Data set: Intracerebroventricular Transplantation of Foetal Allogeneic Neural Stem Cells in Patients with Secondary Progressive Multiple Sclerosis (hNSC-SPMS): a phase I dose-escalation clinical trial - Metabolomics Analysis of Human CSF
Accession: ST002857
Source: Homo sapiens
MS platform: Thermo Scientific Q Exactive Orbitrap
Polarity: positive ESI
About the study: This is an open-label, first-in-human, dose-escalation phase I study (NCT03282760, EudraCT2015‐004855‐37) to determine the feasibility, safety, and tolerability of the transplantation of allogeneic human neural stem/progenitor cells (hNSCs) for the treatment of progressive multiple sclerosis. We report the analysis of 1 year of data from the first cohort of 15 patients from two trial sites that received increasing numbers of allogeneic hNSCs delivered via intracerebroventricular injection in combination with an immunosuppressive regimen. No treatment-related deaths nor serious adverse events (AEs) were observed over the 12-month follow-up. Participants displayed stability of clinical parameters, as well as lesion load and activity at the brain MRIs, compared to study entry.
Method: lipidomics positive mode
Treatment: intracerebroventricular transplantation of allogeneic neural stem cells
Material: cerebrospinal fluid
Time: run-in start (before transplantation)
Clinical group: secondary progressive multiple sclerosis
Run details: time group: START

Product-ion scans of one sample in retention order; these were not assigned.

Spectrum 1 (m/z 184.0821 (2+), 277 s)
(56.3510 : 2) | (60.4645 : 3) | (64.6100 : 3) | (71.0868 : 3) | (80.6052 : 3) | (101.0090 : 5) | (119.0192 : 100) | (124.1129 : 3) | (136.0439 : 3) | (137.0296 : 73) | (142.0350 : 37) | (160.0454 : 20) | (161.0404 : 5) | (161.0660 : 7) | (179.0766 : 9) | (200.5343 : 4)

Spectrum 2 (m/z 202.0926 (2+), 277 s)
(50.7564 : 3) | (53.9665 : 3) | (54.9112 : 4) | (66.7423 : 4) | (66.7636 : 3) | (101.2740 : 4) | (109.8904 : 4) | (112.8937 : 4) | (119.0195 : 4) | (123.2777 : 4) | (137.0294 : 6) | (142.0351 : 17) | (149.3449 : 4) | (154.8948 : 4) | (160.0455 : 100) | (165.5086 : 5) | (178.0557 : 61) | (205.0993 : 4)

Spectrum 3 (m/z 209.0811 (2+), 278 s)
(107.0495 : 9) | (135.0805 : 100) | (149.0234 : 25) | (167.0555 : 10)

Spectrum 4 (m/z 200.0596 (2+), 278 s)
(50.4511 : 7) | (56.6552 : 6) | (79.7389 : 8) | (97.9463 : 8) | (98.9758 : 79) | (116.1075 : 15) | (116.9864 : 83) | (132.9933 : 11) | (134.9965 : 100) | (153.0072 : 36) | (153.9675 : 14) | (158.0118 : 9) | (158.1184 : 8) | (176.9835 : 39)

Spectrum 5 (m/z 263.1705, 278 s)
(58.8943 : 3) | (101.0090 : 12) | (119.0192 : 98) | (137.0296 : 66) | (137.9720 : 4) | (160.0456 : 4) | (161.0395 : 25) | (161.0658 : 100) | (179.0523 : 16) | (179.0763 : 80) | (221.1246 : 4)

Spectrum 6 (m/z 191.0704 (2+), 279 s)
(60.2163 : 2) | (77.9538 : 2) | (81.8623 : 2) | (90.3066 : 2) | (107.0495 : 6) | (135.0806 : 30) | (149.0234 : 100) | (156.8004 : 2) | (167.0553 : 13) | (169.0348 : 4) | (180.9940 : 3) | (197.7223 : 2)

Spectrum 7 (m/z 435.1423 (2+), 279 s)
(51.1337 : 33) | (53.3911 : 35) | (75.5142 : 41) | (84.7681 : 39) | (95.9940 : 38) | (96.8596 : 43) | (105.2395 : 40) | (126.0444 : 41) | (195.2462 : 39) | (205.5328 : 54) | (242.3389 : 47) | (322.2384 : 50) | (399.1656 : 100) | (417.1730 : 61)

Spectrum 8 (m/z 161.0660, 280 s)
(59.9122 : 96) | (77.0982 : 93) | (116.8667 : 100)

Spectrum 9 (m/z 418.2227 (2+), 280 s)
(52.4314 : 6) | (89.5005 : 7) | (93.7077 : 7) | (117.0548 : 18) | (124.9855 : 7) | (135.0807 : 50) | (161.0966 : 11) | (173.0957 : 9) | (179.7296 : 8) | (191.1066 : 100) | (198.5022 : 7) | (209.1170 : 38)

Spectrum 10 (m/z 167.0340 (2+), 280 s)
(61.1570 : 3) | (69.3503 : 3) | (93.7488 : 3) | (95.3064 : 3) | (96.1566 : 3) | (100.1054 : 4) | (107.0690 : 3) | (115.3185 : 3) | (121.3309 : 3) | (141.1639 : 4) | (149.0233 : 100) | (169.0355 : 5) | (188.6376 : 4)

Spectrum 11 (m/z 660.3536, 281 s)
(56.9404 : 76) | (58.0393 : 75) | (96.1083 : 82) | (326.2198 : 100)

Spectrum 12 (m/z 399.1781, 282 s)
(53.9584 : 35) | (110.9398 : 41) | (306.2719 : 45) | (331.2876 : 47) | (363.6987 : 60) | (399.1764 : 100)

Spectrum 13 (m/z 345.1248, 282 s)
(81.0098 : 10) | (87.1150 : 11) | (261.0300 : 100) | (285.2983 : 15) | (291.6908 : 12)

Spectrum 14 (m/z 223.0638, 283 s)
(53.8203 : 18) | (59.8927 : 24) | (80.6170 : 21) | (90.3940 : 21) | (90.9294 : 20) | (103.5476 : 25) | (111.2328 : 21) | (133.7458 : 24) | (161.2650 : 21) | (223.0639 : 100)

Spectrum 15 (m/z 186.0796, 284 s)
(121.0166 : 100) | (139.0268 : 100) | (141.9321 : 21) | (144.0325 : 80) | (181.0745 : 28)

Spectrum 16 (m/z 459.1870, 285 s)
(51.8315 : 64) | (62.1455 : 62) | (62.8154 : 72) | (67.2415 : 60) | (76.3499 : 63) | (92.7793 : 78) | (154.7363 : 73) | (173.4634 : 83) | (272.6790 : 86) | (399.1668 : 100)

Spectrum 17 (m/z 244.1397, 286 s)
(101.0089 : 10) | (119.0192 : 100) | (137.0295 : 69) | (142.0350 : 61) | (143.0557 : 3) | (160.0455 : 30) | (161.0412 : 5) | (161.0659 : 75) | (179.0529 : 3) | (179.0763 : 69) | (184.0818 : 4) | (202.0931 : 2) | (203.1129 : 3)

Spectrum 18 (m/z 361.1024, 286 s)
(116.9861 : 7) | (127.8746 : 6) | (258.9978 : 32) | (277.0081 : 100) | (277.0398 : 11) | (277.0749 : 5) | (295.9780 : 20) | (304.7635 : 6)

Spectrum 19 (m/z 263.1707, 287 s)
(101.0087 : 7) | (101.9503 : 3) | (119.0192 : 100) | (137.0295 : 64) | (143.0558 : 3) | (161.0392 : 8) | (161.0658 : 94) | (179.0536 : 6) | (179.0764 : 82) | (203.1130 : 5) | (221.1240 : 4)

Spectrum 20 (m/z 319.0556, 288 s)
(77.0354 : 45) | (288.8915 : 60) | (294.9810 : 100) | (309.3741 : 59)

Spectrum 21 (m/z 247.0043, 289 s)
(104.9928 : 38) | (124.0871 : 100) | (140.0041 : 10) | (205.9876 : 16) | (234.0252 : 8)

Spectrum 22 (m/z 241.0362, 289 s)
(75.1093 : 10) | (98.9758 : 55) | (116.9863 : 67) | (134.9966 : 68) | (135.0331 : 17) | (153.0071 : 16) | (158.0123 : 40) | (174.9761 : 12) | (176.9832 : 45) | (223.0636 : 34) | (225.0427 : 100)

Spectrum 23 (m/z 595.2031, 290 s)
(59.0612 : 100) | (66.8826 : 34) | (123.0251 : 39) | (130.9331 : 39) | (580.9351 : 45)

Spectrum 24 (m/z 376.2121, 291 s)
(61.0684 : 22) | (63.0020 : 20) | (135.0805 : 100) | (147.1615 : 30) | (155.0704 : 26) | (191.1071 : 91) | (200.1166 : 24) | (209.1174 : 85) | (360.7270 : 31) | (376.2102 : 56)

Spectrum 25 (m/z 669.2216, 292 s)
(59.0613 : 100) | (68.0340 : 31) | (165.9711 : 38) | (331.4120 : 46) | (376.0599 : 38) | (557.2712 : 45) | (647.1296 : 45)

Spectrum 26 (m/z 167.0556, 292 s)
(149.0234 : 77) | (157.1165 : 13) | (167.0556 : 100)

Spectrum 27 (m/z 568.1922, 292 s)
(63.9550 : 69) | (65.0850 : 82) | (256.1221 : 95) | (381.7960 : 84) | (479.6603 : 100) | (528.8276 : 88)

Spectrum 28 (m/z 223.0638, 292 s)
(52.9426 : 11) | (56.0859 : 12) | (68.9230 : 12) | (91.0587 : 12) | (119.1401 : 14) | (207.0338 : 25) | (221.0196 : 15) | (223.0629 : 100)

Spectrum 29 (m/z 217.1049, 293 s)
(71.0641 : 14) | (77.8163 : 15) | (104.3609 : 17) | (139.1029 : 16) | (147.4557 : 15) | (217.1055 : 100)

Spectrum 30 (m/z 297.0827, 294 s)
(91.0582 : 26) | (142.8248 : 8) | (146.9835 : 8) | (159.0901 : 8) | (225.0415 : 11) | (256.2643 : 12) | (266.9986 : 23) | (281.0504 : 14) | (283.0300 : 100) | (290.1377 : 8)

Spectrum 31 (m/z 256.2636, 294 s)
(97.1066 : 17) | (117.8397 : 16) | (127.8446 : 16) | (256.2628 : 100)

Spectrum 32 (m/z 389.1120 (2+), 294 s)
(58.9776 : 70) | (79.6854 : 68) | (92.7699 : 75) | (153.0817 : 80) | (195.9071 : 81) | (200.3458 : 83) | (206.9878 : 78) | (223.0637 : 100) | (299.0606 : 85) | (319.1169 : 78)

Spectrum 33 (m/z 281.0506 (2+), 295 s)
(58.2616 : 9) | (64.2910 : 10) | (64.4861 : 11) | (67.2435 : 10) | (67.5490 : 10) | (69.2478 : 11) | (77.1608 : 12) | (79.1476 : 11) | (83.6607 : 10) | (102.0792 : 11) | (132.2858 : 12) | (138.1429 : 12) | (154.5500 : 12) | (181.1051 : 12) | (283.0311 : 42) | (299.0616 : 100)

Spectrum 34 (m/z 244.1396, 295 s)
(119.0194 : 94) | (137.0293 : 72) | (142.0352 : 71) | (160.0456 : 34) | (161.0659 : 100) | (179.0761 : 70)

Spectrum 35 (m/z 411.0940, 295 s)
(91.9315 : 79) | (137.9995 : 89) | (228.9346 : 99) | (325.0070 : 100)

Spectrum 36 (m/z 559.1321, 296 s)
(109.0595 : 90) | (115.1426 : 93) | (159.0796 : 100) | (447.4500 : 96)

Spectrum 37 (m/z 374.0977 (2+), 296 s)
(57.1698 : 25) | (59.9804 : 27) | (62.6935 : 25) | (65.1978 : 29) | (73.0477 : 37) | (73.4298 : 27) | (84.1104 : 30) | (91.0579 : 100) | (93.0548 : 37) | (94.5431 : 26) | (195.4983 : 35) | (287.0095 : 30) | (288.0062 : 51)

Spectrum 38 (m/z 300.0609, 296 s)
(54.1444 : 25) | (55.7389 : 26) | (56.4535 : 24) | (102.8048 : 27) | (133.8658 : 28) | (153.2035 : 29) | (300.0622 : 100)

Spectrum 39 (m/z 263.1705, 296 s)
(60.0839 : 19) | (62.0714 : 18) | (68.8842 : 19) | (119.0192 : 99) | (137.0298 : 89) | (161.0660 : 100) | (179.0768 : 72) | (179.8143 : 26) | (211.2340 : 21) | (216.8140 : 22)

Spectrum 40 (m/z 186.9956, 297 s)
(56.9343 : 17) | (57.0653 : 19) | (78.9871 : 19) | (104.9929 : 100) | (145.0975 : 35)

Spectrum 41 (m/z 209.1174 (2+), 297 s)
(50.4429 : 3) | (62.5762 : 3) | (62.6727 : 3) | (64.3598 : 3) | (89.5571 : 3) | (107.0497 : 3) | (120.3463 : 3) | (122.3970 : 3) | (131.2576 : 3) | (135.0805 : 48) | (149.0234 : 14) | (149.0454 : 10) | (167.0555 : 100) | (169.0337 : 3) | (229.1511 : 3)

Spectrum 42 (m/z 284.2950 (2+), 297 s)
(54.9123 : 24) | (63.3249 : 23) | (70.5526 : 23) | (82.9986 : 27) | (103.6861 : 26) | (115.2221 : 31) | (122.1046 : 32) | (224.0646 : 56) | (225.0426 : 34) | (226.0435 : 100) | (260.6382 : 36) | (266.6739 : 29) | (284.2956 : 60)

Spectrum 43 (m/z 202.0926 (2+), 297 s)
(57.9095 : 44) | (60.4934 : 40) | (63.0208 : 47) | (74.3908 : 44) | (79.4827 : 41) | (80.9287 : 46) | (106.9187 : 56) | (160.0451 : 100) | (178.0552 : 67) | (215.2182 : 46) | (222.6783 : 51)

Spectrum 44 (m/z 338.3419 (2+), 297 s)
(50.1577 : 9) | (50.3396 : 11) | (51.8351 : 10) | (55.5067 : 9) | (55.6991 : 9) | (60.1127 : 9) | (62.5093 : 9) | (68.8069 : 9) | (83.0866 : 9) | (299.0609 : 100) | (314.7580 : 13)

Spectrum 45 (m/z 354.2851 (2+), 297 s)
(55.7338 : 54) | (61.9205 : 65) | (73.5834 : 62) | (74.3298 : 67) | (87.4176 : 64) | (103.0758 : 100) | (108.9160 : 70) | (121.4405 : 78) | (121.5754 : 60) | (132.3625 : 69) | (169.4326 : 76) | (255.2852 : 75) | (297.7477 : 87) | (347.5624 : 78)

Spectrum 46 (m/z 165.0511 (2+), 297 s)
(63.5241 : 9) | (66.6224 : 10) | (80.9469 : 12) | (116.6561 : 10) | (119.0188 : 54) | (132.5767 : 11) | (137.0295 : 33) | (142.0349 : 100) | (160.0459 : 25) | (179.6920 : 11)

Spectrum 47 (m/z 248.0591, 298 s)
(59.0902 : 56) | (59.8936 : 51) | (76.1094 : 53) | (146.9384 : 64) | (185.1315 : 59) | (211.0619 : 70) | (225.0430 : 100)

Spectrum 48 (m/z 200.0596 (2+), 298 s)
(63.0447 : 23) | (64.4782 : 21) | (73.2879 : 23) | (87.9447 : 25) | (98.9758 : 45) | (116.9862 : 100) | (134.9967 : 81) | (153.0065 : 33) | (153.9673 : 29) | (176.9838 : 34)

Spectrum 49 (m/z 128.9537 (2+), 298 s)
(52.6748 : 4) | (52.9959 : 3) | (58.0661 : 4) | (62.9826 : 29) | (64.4213 : 4) | (69.0706 : 4) | (72.0813 : 4) | (86.0606 : 11) | (86.0971 : 32) | (88.1126 : 7) | (119.8023 : 4) | (128.9537 : 100)

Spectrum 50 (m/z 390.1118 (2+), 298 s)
(51.8577 : 67) | (52.0171 : 63) | (56.1034 : 66) | (57.2708 : 70) | (65.0187 : 66) | (74.8083 : 71) | (78.8280 : 87) | (101.5798 : 85) | (117.4485 : 87) | (131.3140 : 100) | (146.3586 : 92) | (150.9989 : 91) | (266.3466 : 94) | (357.3981 : 96)

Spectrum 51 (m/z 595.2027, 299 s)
(59.0614 : 100) | (61.0451 : 57) | (84.9912 : 54) | (100.9267 : 55) | (244.1949 : 58) | (396.7132 : 68) | (543.2958 : 70)

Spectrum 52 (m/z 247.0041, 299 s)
(104.9927 : 79) | (124.0872 : 100) | (124.8862 : 26) | (149.8657 : 27)

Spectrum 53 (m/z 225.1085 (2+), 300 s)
(68.0895 : 11) | (68.1645 : 10) | (70.3728 : 12) | (76.7448 : 11) | (77.9983 : 11) | (78.8016 : 10) | (83.7965 : 11) | (119.0193 : 100) | (137.0295 : 55) | (142.0350 : 95) | (146.7399 : 12) | (160.0458 : 54) | (161.0663 : 35) | (179.0765 : 37) | (188.6790 : 12) | (227.0392 : 100) | (229.0189 : 16) | (242.8354 : 12)

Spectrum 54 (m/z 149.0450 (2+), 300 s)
(62.9821 : 25) | (66.7170 : 19) | (67.8996 : 22) | (82.2541 : 22) | (90.1666 : 23) | (121.0285 : 33) | (167.0555 : 50) | (169.0346 : 100)
